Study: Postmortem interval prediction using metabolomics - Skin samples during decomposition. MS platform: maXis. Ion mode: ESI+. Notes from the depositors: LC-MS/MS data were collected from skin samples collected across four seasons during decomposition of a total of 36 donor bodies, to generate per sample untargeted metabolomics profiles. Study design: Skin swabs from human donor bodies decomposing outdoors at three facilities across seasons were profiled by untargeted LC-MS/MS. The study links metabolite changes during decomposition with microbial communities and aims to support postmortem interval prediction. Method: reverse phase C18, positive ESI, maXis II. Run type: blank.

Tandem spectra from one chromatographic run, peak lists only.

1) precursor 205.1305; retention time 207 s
mass              RelativeIntensity
134.9491          14
143.8293          4
160.9840          10
166.0016          9
187.1074          10
196.1326          7
205.1339          100

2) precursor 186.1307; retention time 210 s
mass              RelativeIntensity
84.9638           16
93.0327           5
123.0817          24
141.0472          10
145.0284          32
145.0883          24
155.9948          5
163.0708          29
163.1186          98
164.1224          18
167.0859          19
181.1231          56
186.1346          100

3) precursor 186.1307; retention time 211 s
mass              RelativeIntensity
94.0333           8
96.0562           16
144.1396          18
145.1043          17
163.1139          100
164.1163          34
167.1456          16
169.1368          6
171.1028          6
181.1077          11
181.1311          49
186.1333          26

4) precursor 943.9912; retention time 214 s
mass              RelativeIntensity
387.9941          9
414.3615          4
424.4595          10
433.0346          13
469.2060          10
502.9831          5
627.1152          12
683.3668          9
687.3391          11
687.4041          8
731.1049          6
835.0064          9
843.3552          10
902.0160          17
943.9786          100

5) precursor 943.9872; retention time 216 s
mass              RelativeIntensity
337.0999          3
347.1891          5
406.9153          10
565.1970          4
603.0909          8
605.8788          6
665.0168          8
665.1542          6
679.9412          5
688.8033          7
714.1083          6
750.3184          5
774.2644          4
779.1703          5
805.1318          7
902.0131          5
907.1843          7
943.9939          100

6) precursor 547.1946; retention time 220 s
mass              RelativeIntensity
109.9614          2
232.0753          1
233.0361          1
233.0779          10
234.0836          3
247.0823          1
300.9344          1
336.1199          2
337.0255          5
337.1038          100
338.0499          3
338.1087          27
338.2248          1
339.1016          2
339.1164          2
350.9492          1
406.9867          2
462.0146          1

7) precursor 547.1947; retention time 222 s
mass              RelativeIntensity
233.0795          12
234.0808          4
261.0906          2
273.0755          1
309.0245          2
329.2045          2
336.9505          1
337.0175          3
337.0531          7
337.1033          100
338.0536          1
338.1105          20
339.0890          5
339.1992          2
371.0934          2
423.9576          1
531.1843          1
547.1920          2

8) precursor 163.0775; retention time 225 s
mass              RelativeIntensity
105.0400          19
105.0865          4
109.0750          6
163.0755          100

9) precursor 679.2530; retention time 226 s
mass              RelativeIntensity
261.1114          1
297.8704          1
336.9897          1
337.1037          33
337.9808          1
338.1108          9
339.1165          2
365.0030          1
365.0312          2
365.1362          100
365.2652          1
366.1404          12
367.1548          2
368.1432          2

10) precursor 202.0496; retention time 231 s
mass              RelativeIntensity
83.0878           84
105.0737          100
135.0709          29
139.0547          21
161.9971          89
183.0991          90
183.1613          92

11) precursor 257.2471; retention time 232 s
mass              RelativeIntensity
105.0330          29
106.0418          25
107.0922          29
120.0791          28
163.0807          36
164.0710          18
168.0156          22
168.1767          10
191.1621          17
206.0443          18
211.1022          24
223.1749          17
237.2286          15
238.2144          18
239.1205          32
240.0971          22
255.0909          13
257.2482          100

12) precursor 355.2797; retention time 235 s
mass              RelativeIntensity
189.0257          20
195.1023          11
202.0126          17
210.0701          5
267.1629          17
290.9778          12
298.1710          35
336.2521          14
353.1046          14
355.2790          100

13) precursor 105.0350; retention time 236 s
mass              RelativeIntensity
91.0502           5
105.0358          100

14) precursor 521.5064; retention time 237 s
mass              RelativeIntensity
227.0616          20
247.0790          23
248.9217          17
255.1322          25
269.0482          21
285.0791          21
301.1360          21
311.2537          17
322.2131          17
337.1064          100
365.1586          24
409.9624          17
424.4581          37
453.9541          17
455.2588          26
498.4969          25
505.1094          17
519.0126          28

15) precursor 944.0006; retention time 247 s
mass              RelativeIntensity
234.0875          17
278.1878          12
279.1693          12
320.8948          15
419.1994          13
519.0102          10
543.2023          8
545.9236          14
565.1918          12
565.9387          15
618.1791          12
621.1609          10
661.2687          18
726.8876          9
741.0646          11
747.0754          13
845.9432          12
944.0082          100

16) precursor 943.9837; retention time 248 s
mass              RelativeIntensity
230.0643          56
261.1139          65
267.0679          40
337.0989          96
365.9709          65
398.8996          50
426.8552          65
458.8922          49
501.2086          47
527.2425          57
538.3578          100
541.8255          50
541.9926          59
565.9648          60
664.5109          49
728.9769          44
739.0175          47
940.9816          81

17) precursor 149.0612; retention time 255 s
mass              RelativeIntensity
82.7890           1
105.0352          22
105.1494          1
149.0610          100

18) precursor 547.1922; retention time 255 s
mass              RelativeIntensity
233.0809          16
234.0190          2
234.0863          2
235.0759          3
285.1469          2
312.1841          3
337.0234          9
337.1057          100
337.1634          2
337.2822          2
338.0402          5
338.1046          25
340.1078          2
355.1711          2
407.0724          2
503.2717          2
509.0322          2
515.9819          2

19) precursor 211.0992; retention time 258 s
mass              RelativeIntensity
97.9931           5
105.0363          29
137.1241          4
149.0072          7
149.0605          100
150.0399          6
150.0614          15
189.0897          5

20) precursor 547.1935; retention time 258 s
mass              RelativeIntensity
87.0810           3
151.1449          2
233.0798          18
234.0839          3
235.0784          2
235.0917          2
284.0322          2
317.0936          2
335.3499          2
337.1070          100
337.2032          2
337.9926          3
338.0216          2
338.1134          21
364.8703          2
365.1184          3
491.1916          2
526.9703          2

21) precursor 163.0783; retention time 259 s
mass              RelativeIntensity
105.0339          100
163.0780          95

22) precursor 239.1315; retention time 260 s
mass              RelativeIntensity
95.0786           27
97.1012           7
105.0308          50
113.0480          7
117.0841          19
139.1502          17
151.1462          17
163.0624          33
163.0795          100
205.1994          16
221.0955          29
221.1525          43
233.0674          17

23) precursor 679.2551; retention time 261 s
mass              RelativeIntensity
215.0173          1
231.1997          1
243.1086          1
337.1054          50
338.1044          6
339.1019          2
364.0783          1
365.0402          1
365.0793          12
365.1359          100
365.2169          1
366.0732          2
366.1385          23
367.0660          1
367.1390          3
400.1436          1
651.0988          1
677.2866          2

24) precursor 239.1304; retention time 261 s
mass              RelativeIntensity
95.0485           23
95.0870           22
123.1124          17
163.0758          100
165.1595          19
223.1663          17
231.1193          9

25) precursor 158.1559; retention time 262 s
mass              RelativeIntensity
90.9807           9
102.0887          9
139.0754          3
149.0127          4
158.1550          100

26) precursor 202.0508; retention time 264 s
mass              RelativeIntensity
105.0238          12
202.0506          100

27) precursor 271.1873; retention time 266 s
mass              RelativeIntensity
81.0711           5
155.1114          3
211.1877          4
212.2106          5
229.2188          9
232.8999          4
233.1868          5
235.2042          6
238.0674          2
247.0882          4
252.1639          3
253.1035          4
254.2084          4
271.1888          100

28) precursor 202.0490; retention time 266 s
mass              RelativeIntensity
105.0282          18
111.1156          13
157.1052          11
165.1295          13
198.9671          9
202.0483          100

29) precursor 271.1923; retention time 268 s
mass              RelativeIntensity
149.0652          26
179.0039          17
211.1879          20
215.0360          21
233.0815          16
235.0837          24
240.0644          17
247.0886          14
249.1096          5
271.1882          100

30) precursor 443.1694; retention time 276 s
mass              RelativeIntensity
203.0605          11
233.0492          11
233.0822          100
234.0675          8
277.0513          11
278.0201          10
311.1046          8
316.1489          11
339.1810          10
357.2345          10
372.0871          4
386.9805          10
399.1351          12
407.1203          8

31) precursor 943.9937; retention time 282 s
mass              RelativeIntensity
164.9407          14
270.9149          5
312.9937          9
337.1213          19
353.0617          12
373.0727          12
451.0313          18
459.0326          19
479.1093          19
575.3520          5
597.1882          9
633.2500          13
663.1957          5
721.0292          6
881.8378          9
926.1122          6
941.0768          11
943.9827          100

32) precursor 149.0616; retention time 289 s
mass              RelativeIntensity
104.9858          3
105.0336          23
149.0617          100

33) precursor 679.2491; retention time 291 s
mass              RelativeIntensity
91.8977           1
235.9154          1
332.9703          1
336.0413          1
336.9538          1
337.0493          4
337.1037          44
338.0588          3
338.1104          8
339.1080          4
365.0057          2
365.0587          5
365.1354          100
366.1372          20
367.0954          1
367.1288          5
368.1499          1
368.4172          1

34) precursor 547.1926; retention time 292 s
mass              RelativeIntensity
106.9838          2
203.0359          1
233.0502          3
233.0770          15
234.0696          4
267.0411          2
304.2465          2
317.0206          1
336.9454          1
337.1062          100
337.9968          3
338.0440          2
338.1091          16
339.0812          3
349.2277          1
355.0892          1
510.2993          2
511.0651          2

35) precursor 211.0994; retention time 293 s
mass              RelativeIntensity
105.0127          11
105.0363          37
123.0322          9
123.0524          11
125.9896          8
137.1139          6
149.0615          100
150.0375          6
150.0676          19
154.0336          6
197.0162          8

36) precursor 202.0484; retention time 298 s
mass              RelativeIntensity
178.9669          3
178.9957          13
202.0493          100

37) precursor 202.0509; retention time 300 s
mass              RelativeIntensity
171.9337          8
183.1468          26
183.1726          15
202.0501          100

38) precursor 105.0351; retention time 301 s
mass              RelativeIntensity
105.0362          100
105.3913          6

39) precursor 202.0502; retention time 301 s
mass              RelativeIntensity
83.0886           24
85.1002           17
162.0042          19
183.1358          17
202.0477          100

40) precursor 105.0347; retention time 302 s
mass              RelativeIntensity
104.0675          11
104.0978          9
105.0367          100
105.3658          3

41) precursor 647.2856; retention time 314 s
mass              RelativeIntensity
149.0632          2
259.0419          2
303.1309          2
323.0299          2
336.9868          2
337.1059          100
338.0821          2
343.0596          1
360.2527          2
365.1505          3
368.2335          2
437.1115          4
437.1915          46
438.1940          11
574.7314          2
605.1031          1
610.2777          2
613.2953          1

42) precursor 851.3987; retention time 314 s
mass              RelativeIntensity
290.9222          10
299.9225          9
357.9448          9
359.0008          6
364.9554          9
431.9528          7
437.0508          8
437.1120          12
437.1906          100
438.1929          21
438.2364          9
534.9816          7
563.9768          7
565.9706          8
675.8682          9
744.9319          9
807.9776          44
849.5967          6

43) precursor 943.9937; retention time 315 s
mass              RelativeIntensity
234.1971          29
269.0365          23
368.1418          22
373.2363          34
436.9250          37
449.0294          18
580.0221          19
611.2490          23
632.0374          26
649.9010          22
663.3612          26
682.9891          19
757.0670          34
783.1698          19
786.9641          17
830.9329          27
918.9855          24
943.9967          100

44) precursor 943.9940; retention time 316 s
mass              RelativeIntensity
283.2644          20
330.2088          10
337.1972          23
338.1138          12
374.0419          11
517.9058          4
567.3243          5
594.9332          10
645.4421          6
657.4754          14
669.9778          11
728.9666          18
921.9431          10
944.0041          100

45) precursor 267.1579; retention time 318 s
mass              RelativeIntensity
83.0491           26
101.0492          75
117.8680          26
141.0932          91
167.1256          56
205.1367          59
215.0735          59
249.1898          100
251.1960          71
265.1540          84
265.1994          46

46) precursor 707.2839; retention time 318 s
mass              RelativeIntensity
123.0756          6
160.9919          5
217.0829          6
337.0932          13
338.1119          10
342.2117          6
365.0387          4
365.0765          16
365.1371          100
366.1355          19
392.1238          7
392.1986          5
395.0762          6
408.0611          7
409.0453          10
452.0488          6
551.4109          5
705.0783          5

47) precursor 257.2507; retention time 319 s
mass              RelativeIntensity
83.0845           28
86.1108           24
160.9849          19
163.0664          5
196.1555          25
196.9637          14
197.1090          18
221.1435          25
233.0679          24
239.1579          16
241.1491          32
247.0850          27
257.2492          100

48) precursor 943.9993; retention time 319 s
mass              RelativeIntensity
195.0184          17
233.0750          9
241.1458          15
249.0279          10
305.0046          10
337.1095          16
346.9056          16
365.1309          15
409.1069          19
421.0875          14
437.0811          11
598.1678          16
628.2901          10
661.1476          12
662.6042          21
683.3450          14
856.8792          12
943.9958          100

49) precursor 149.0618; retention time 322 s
mass              RelativeIntensity
105.0357          31
149.0622          100

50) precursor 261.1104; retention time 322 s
mass              RelativeIntensity
215.0231          6
261.1099          100

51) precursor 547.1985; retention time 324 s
mass              RelativeIntensity
233.0152          5
233.0787          20
234.0810          4
261.0856          3
261.1046          2
336.6830          2
337.0332          5
337.1031          100
338.0445          4
338.1116          24
338.3136          2
339.0837          3
339.1274          4
357.2108          2
433.1416          2
481.2842          4
505.2878          2
525.1530          2

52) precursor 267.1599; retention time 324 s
mass              RelativeIntensity
163.1124          22
206.0446          56
245.0393          89
249.1997          100

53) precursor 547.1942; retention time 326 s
mass              RelativeIntensity
175.0413          2
217.0846          2
233.0741          14
234.0678          3
246.8415          2
251.1846          3
285.0751          2
333.2746          2
336.8995          2
337.0554          10
337.1041          100
337.2052          2
337.3178          2
338.1076          22
339.0259          2
339.1118          3
340.0951          3
417.0804          2

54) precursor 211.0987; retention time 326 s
mass              RelativeIntensity
105.0332          48
149.0625          100
175.1434          12
211.1003          12

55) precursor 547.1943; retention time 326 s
mass              RelativeIntensity
208.1210          2
233.0360          2
233.0784          18
234.0856          2
237.0834          2
273.2552          2
322.8431          1
326.1166          2
336.9979          3
337.1036          100
338.0066          3
338.1086          16
339.1042          2
345.1778          1
348.7020          1
366.1687          2
454.9478          2
545.2900          1

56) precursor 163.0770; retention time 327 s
mass              RelativeIntensity
105.0376          100
160.0052          14

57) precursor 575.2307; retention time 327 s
mass              RelativeIntensity
229.9010          8
233.0527          8
241.0478          7
241.0691          6
261.1109          56
262.1069          9
331.1363          8
332.1413          7
337.0367          10
337.1096          97
338.0819          9
338.1118          17
353.2121          7
365.0239          6
365.0656          6
365.1348          100
366.1202          14
367.1441          12

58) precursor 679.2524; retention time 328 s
mass              RelativeIntensity
128.1447          1
337.1030          56
338.1083          13
339.0942          1
343.9107          1
365.1355          100
366.1399          19
367.1488          2

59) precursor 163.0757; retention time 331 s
mass              RelativeIntensity
105.0370          45
163.0783          100

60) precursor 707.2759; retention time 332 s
mass              RelativeIntensity
337.1114          13
339.2126          6
340.2330          5
357.2486          6
365.0664          11
365.1306          100
365.2037          6
366.0763          7
366.1032          12
366.1436          33
375.2202          5
394.9659          5
404.2623          7
422.1361          6
457.1975          5
467.2338          6
642.0001          6
705.1838          5

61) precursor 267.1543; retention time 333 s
mass              RelativeIntensity
157.0938          100
198.0119          61
223.1084          85
243.0743          83
251.1348          89

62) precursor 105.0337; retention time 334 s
mass              RelativeIntensity
104.0630          20
105.0074          15
105.0355          100
105.4666          4

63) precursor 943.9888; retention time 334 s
mass              RelativeIntensity
219.0470          15
271.1380          16
276.9079          11
299.1543          17
304.0861          22
327.0065          19
403.1525          16
411.1606          20
507.2255          11
623.0613          17
626.8804          21
661.6918          13
713.0051          14
718.1153          14
737.6792          14
770.9563          17
899.0146          15
943.9921          100

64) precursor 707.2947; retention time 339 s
mass              RelativeIntensity
233.0654          7
248.0975          8
252.1515          4
275.1929          4
337.1039          28
345.0090          4
365.0546          5
365.1353          100
366.0287          4
366.1266          24
367.1330          9
407.0527          7
421.1526          4
427.0079          8
527.1403          6
645.0245          5
674.1581          6
701.0502          5

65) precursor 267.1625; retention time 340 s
mass              RelativeIntensity
105.0370          18
107.0582          20
199.1139          13
215.0272          14
235.1387          14
248.0946          11
251.2237          10
267.1593          100

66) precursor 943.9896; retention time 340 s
mass              RelativeIntensity
152.1151          48
193.1099          78
275.0673          75
337.1029          86
371.0880          59
435.1552          39
442.8512          45
463.2036          50
493.2802          56
525.0390          83
569.2825          100
597.4202          64
638.1568          86
649.0306          59
663.3623          64
736.0854          55
805.3093          75
924.0952          98

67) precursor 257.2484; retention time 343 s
mass              RelativeIntensity
167.0692          20
182.1645          16
238.2243          16
241.1434          19
247.0376          25
257.2513          100

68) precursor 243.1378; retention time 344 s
mass              RelativeIntensity
106.0404          9
145.1424          12
149.0882          10
183.1663          9
194.0683          10
197.8164          10
220.1947          10
231.1661          7
243.1371          100

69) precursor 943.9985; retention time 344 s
mass              RelativeIntensity
106.0721          21
119.0882          17
172.0709          17
253.1556          17
340.1636          17
365.1405          11
467.8867          5
527.9840          7
535.2201          11
553.0928          13
566.2786          11
571.9918          7
629.1929          13
669.0372          13
674.4156          14
889.0793          10
889.3654          14
944.0099          100

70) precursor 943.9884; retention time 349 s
mass              RelativeIntensity
125.0691          12
250.9069          11
335.0442          16
337.0976          13
337.1186          9
361.0137          19
393.0527          10
419.1082          9
432.2538          11
477.1548          8
511.1664          7
627.4482          10
629.0220          15
631.0867          11
763.2796          14
822.9207          14
923.6061          11
943.9881          100

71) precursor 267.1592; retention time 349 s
mass              RelativeIntensity
98.9831           91
129.0846          99
153.1195          60
173.0895          62
181.0189          61
209.0781          65
218.0578          100
251.2640          51
256.8518          44

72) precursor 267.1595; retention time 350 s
mass              RelativeIntensity
95.0896           33
97.1056           62
101.0213          43
112.1239          100
125.1349          40
185.0961          50
188.9540          32
194.9746          66
204.1553          31
209.1115          43
225.0286          21
225.1236          51
227.1261          21
249.1269          41
265.1244          23
265.2585          40

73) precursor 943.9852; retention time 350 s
mass              RelativeIntensity
183.0997          19
249.0084          9
259.1591          20
271.0931          26
293.1794          18
307.1827          19
314.1724          16
337.0988          22
360.6799          10
495.1848          13
531.0072          18
625.2814          16
627.0439          9
652.8177          11
663.3713          13
732.9911          19
860.9479          10
943.9983          100

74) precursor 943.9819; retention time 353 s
mass              RelativeIntensity
121.9239          13
141.0927          19
180.1406          22
267.1552          16
290.1657          15
334.1391          20
336.0332          11
406.9131          17
503.0899          21
519.1701          14
525.7905          18
575.2930          18
583.2858          17
663.3629          13
715.0069          20
729.6093          16
903.9553          12
943.9911          100
